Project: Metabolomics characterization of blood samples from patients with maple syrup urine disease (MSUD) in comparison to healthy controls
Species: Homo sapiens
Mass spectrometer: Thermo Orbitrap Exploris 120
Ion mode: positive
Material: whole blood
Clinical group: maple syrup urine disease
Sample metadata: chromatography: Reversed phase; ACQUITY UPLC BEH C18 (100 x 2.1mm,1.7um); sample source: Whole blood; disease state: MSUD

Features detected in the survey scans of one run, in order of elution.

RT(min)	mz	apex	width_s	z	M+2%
3.21	101.0712	1.4e6	1	-	-
3.24	86.9527	1.6e5	12	-	-
3.26	116.1435	4.9e5	2	-	-
3.26	86.9527	2.2e5	1	-	-
3.29	86.9527	2.8e5	2	-	-
3.29	577.4474	1.3e5	6	-	-
3.29	82.0526	2.1e5	78	-	-
3.29	184.9855	4.4e5	12	-	-
3.31	89.8433	9.0e4	4	-	-
3.38	87.0642	2.3e5	8	-	-
3.38	89.6194	1.0e5	4	-	-
3.38	89.8433	9.9e4	5	-	-
3.40	87.0642	2.2e5	2	-	-
3.43	102.1304	9.1e4	3	-	-
3.44	173.2012	4.4e5	3	-	-
3.44	147.9837	1.2e5	9	-	-
3.44	102.1302	1.1e5	4	-	-
3.45	86.0966	1.3e6	7	1	-
3.45	201.2325	2.0e5	9	-	-
3.46	90.9768	6.9e5	3	-	-
3.46	86.9527	4.8e5	11	-	-
3.46	121.9663	2.5e5	8	-	-
3.47	172.1889	2.5e5	11	-	-
3.47	103.9556	1.1e5	22	-	-
3.47	125.0904	3.2e5	85	-	-
3.47	864.6234	9.0e4	10	-	-
3.47	606.4684	8.9e4	9	-	-
3.47	226.9515	9.6e5	2	-	-
3.48	86.0966	1.3e6	6	-	-
3.48	118.1228	4.4e5	15	1	-
3.49	215.1254	2.5e5	12	1	-
3.49	188.9576	2.0e5	8	-	-
3.49	259.1515	8.8e4	10	-	-
3.50	226.9515	1.3e6	2	-	-
3.50	128.1435	1.1e5	12	-	-
3.51	86.9527	4.8e5	3	-	-
3.51	174.2045	9.7e4	10	-	-
3.51	90.9768	1.4e6	3	-	-
3.51	143.1543	4.5e5	9	1	-
3.52	167.1543	1.0e6	8	1	-
3.52	173.2012	8.1e5	11	-	-
3.52	144.1383	1.0e5	6	-	-
3.52	116.1072	4.3e5	16	-	-
3.53	104.1072	2.0e5	14	-	-
3.53	301.1621	9.5e4	11	-	-
3.53	190.9573	1.7e5	9	-	-
3.53	170.1733	1.6e5	6	-	-
3.54	229.1410	9.1e5	12	1	-
3.54	86.9527	5.2e5	2	-	-
3.54	315.1778	1.1e5	12	-	-
3.54	443.3344	9.6e4	10	-	-
3.55	210.1964	1.3e5	5	-	-
3.55	906.5329	1.1e5	8	-	-
3.55	141.1387	2.1e5	8	-	-
3.55	122.0966	1.6e5	6	-	-
3.55	113.1075	1.1e5	10	-	-
3.56	265.1771	3.4e5	6	1	-
3.57	273.1672	4.0e5	15	-	-
3.57	326.8767	1.8e5	8	-	-
3.58	907.0346	1.0e5	5	-	-
3.58	272.1506	1.9e5	2	-	-
3.59	242.9254	2.4e5	6	-	-
3.59	108.0810	2.4e5	2	-	-
3.59	940.5269	1.9e5	9	-	-
3.59	838.5448	1.6e5	8	2	-
3.59	170.1539	9.9e4	2	-	-
3.60	194.1176	1.4e5	6	-	-
3.60	873.0406	1.1e5	5	1	-
3.60	826.5453	9.7e4	6	2	-
3.60	426.2180	8.8e4	11	-	-
3.60	872.5393	1.1e6	9	-	-
3.60	217.1046	6.6e5	8	1	-
3.60	165.1135	5.8e5	5	-	-
3.60	114.0915	3.9e5	1	-	-
3.60	158.0964	3.0e5	2	-	-
3.60	874.5493	2.3e5	5	-	-
3.60	173.0784	1.6e5	6	-	-
3.60	839.5500	1.2e5	5	-	-
3.60	794.0619	1.1e6	7	2	-
3.60	805.0535	1.0e6	11	1	-
3.60	820.5262	8.3e5	4	1	-
3.60	840.6230	6.3e5	14	1	21
3.60	807.0694	6.1e5	6	1	-
3.60	817.5589	5.2e5	10	2	-
3.60	230.1401	3.3e5	1	-	-
3.60	195.1227	3.2e5	3	-	-
3.60	846.5443	1.8e5	3	-	-
3.60	851.5555	1.3e5	5	-	-
3.60	866.6391	1.2e5	14	-	-
3.60	831.0693	1.0e5	5	-	-
3.61	167.0927	2.4e5	1	-	-
3.61	125.0711	2.4e5	3	-	-
3.61	819.5734	2.0e5	8	2	-
3.61	94.0652	1.9e5	1	-	-
3.61	788.5576	1.8e5	3	-	-
3.61	814.5733	1.1e5	4	-	-
3.61	239.1490	1.0e5	1	-	-
3.61	766.5736	1.1e6	2	1	-
3.61	792.5903	8.6e5	2	1	-
3.61	782.0624	6.4e5	4	1	19
3.61	89.8433	6.3e5	1	-	-
3.61	714.5076	6.0e5	1	-	-
3.61	166.0975	5.4e5	2	-	-
3.61	85.1715	2.9e5	1	-	-
3.61	818.6061	2.4e5	2	-	-
3.61	87.4005	2.0e5	1	-	-
3.61	816.6231	2.0e5	15	1	-
3.61	352.2911	1.3e5	2	-	-
3.61	241.2037	1.3e5	1	-	-
3.62	788.5220	1.5e6	1	1	-
3.62	716.5234	1.4e6	1	1	-
3.62	762.5054	1.4e6	1	1	-
3.62	724.5281	1.4e6	1	1	-
3.62	792.5529	1.3e6	2	2	-
3.62	482.3244	1.2e6	1	-	-
3.62	778.5368	1.2e6	1	1	-
3.62	647.5127	1.2e6	1	1	-
3.62	832.5861	1.2e6	2	1	-
3.62	697.5260	1.2e6	1	1	-
3.62	786.5057	1.1e6	1	1	-
3.62	774.5436	1.1e6	1	1	-
3.62	834.6028	1.1e6	1	1	23
3.62	752.5603	1.0e6	1	1	16
3.62	732.5552	1.0e6	2	1	-
3.62	69.0446	9.8e5	5	-	-
3.62	734.5707	9.7e5	2	1	-
3.62	78.1755	9.2e5	1	-	-
3.62	738.5070	8.6e5	1	1	-
3.62	873.5429	7.9e5	8	-	-
3.62	84.3975	7.6e5	2	-	-
3.62	768.5902	6.6e5	2	1	-
3.62	89.6194	6.2e5	2	-	-
3.62	89.3952	6.0e5	3	-	-
3.62	84.5100	5.9e5	2	-	-
3.62	796.5262	5.8e5	2	1	29
3.62	829.6807	5.8e5	1	1	-
3.62	754.5378	5.7e5	1	1	-
3.62	765.0539	5.6e5	1	1	-
3.62	794.6059	5.6e5	2	1	-
3.62	790.5605	5.3e5	1	-	-
3.62	476.2750	5.3e5	1	-	-
3.62	482.3607	4.7e5	2	-	-
3.62	706.5391	4.6e5	1	1	-
3.62	772.5264	4.6e5	1	-	-
3.62	81.0529	4.6e5	1	-	-
3.62	776.5590	4.4e5	1	1	-
3.62	752.5226	4.4e5	1	1	-
3.62	772.5864	4.3e5	2	-	-
3.62	86.7286	4.1e5	1	-	-
3.62	751.5728	4.0e5	1	-	-
3.62	722.5127	4.0e5	1	-	-
3.62	770.5109	3.9e5	1	-	-
3.62	746.6070	3.9e5	1	-	-
3.62	78.2870	3.8e5	1	-	-
3.62	87.1766	3.8e5	1	-	-
3.62	77.9515	3.8e5	1	-	-
3.62	742.5742	3.6e5	1	1	-
3.62	753.0548	3.6e5	1	1	-
3.62	504.3071	3.6e5	1	-	-
3.62	87.1757	3.6e5	1	-	-
3.62	812.5421	3.4e5	1	-	-
3.62	717.5914	3.3e5	1	-	-
3.62	466.3294	3.3e5	1	-	-
3.62	508.3763	3.2e5	1	-	-
3.62	816.5523	3.1e5	5	2	-
3.62	136.0619	3.1e5	1	-	-
3.62	774.5655	3.1e5	2	1	-
3.62	140.0683	3.0e5	2	-	-
3.62	89.9548	3.0e5	1	-	-
3.62	75.0609	3.0e5	1	-	-
3.62	827.6641	2.9e5	1	-	-
3.62	89.7309	2.9e5	1	-	-
3.62	784.4886	2.8e5	1	-	-
3.62	184.0734	2.8e5	1	-	-
3.62	744.5892	2.8e5	2	-	-
3.62	810.5031	2.8e5	1	1	-
3.62	781.0539	2.7e5	4	-	-
3.62	695.5104	2.7e5	1	-	-
3.62	820.5838	2.5e5	2	-	-
3.62	661.5289	2.4e5	1	-	-
3.62	797.5891	2.2e5	1	-	-
3.62	772.5500	2.2e5	1	-	-
3.62	774.6019	2.2e5	1	-	-
3.62	84.0621	2.1e5	1	-	-
3.62	898.5553	2.1e5	9	-	-
3.62	770.6065	2.1e5	2	-	-
3.62	792.0455	2.0e5	1	-	-
3.62	778.5754	2.0e5	1	-	-
3.62	84.6215	2.0e5	1	-	-
3.62	669.4949	2.0e5	1	-	-
3.62	770.0629	1.9e5	1	-	-
3.62	775.6047	1.9e5	2	-	-
3.62	771.0703	1.9e5	1	-	-
3.62	798.5658	1.9e5	1	-	-
3.62	195.6441	1.7e5	1	-	-
3.62	678.5073	1.7e5	1	-	-
3.62	772.6219	1.7e5	1	-	-
3.62	877.5759	1.7e5	1	-	-
3.62	778.0618	1.6e5	2	-	-
3.62	796.5483	1.6e5	1	-	-
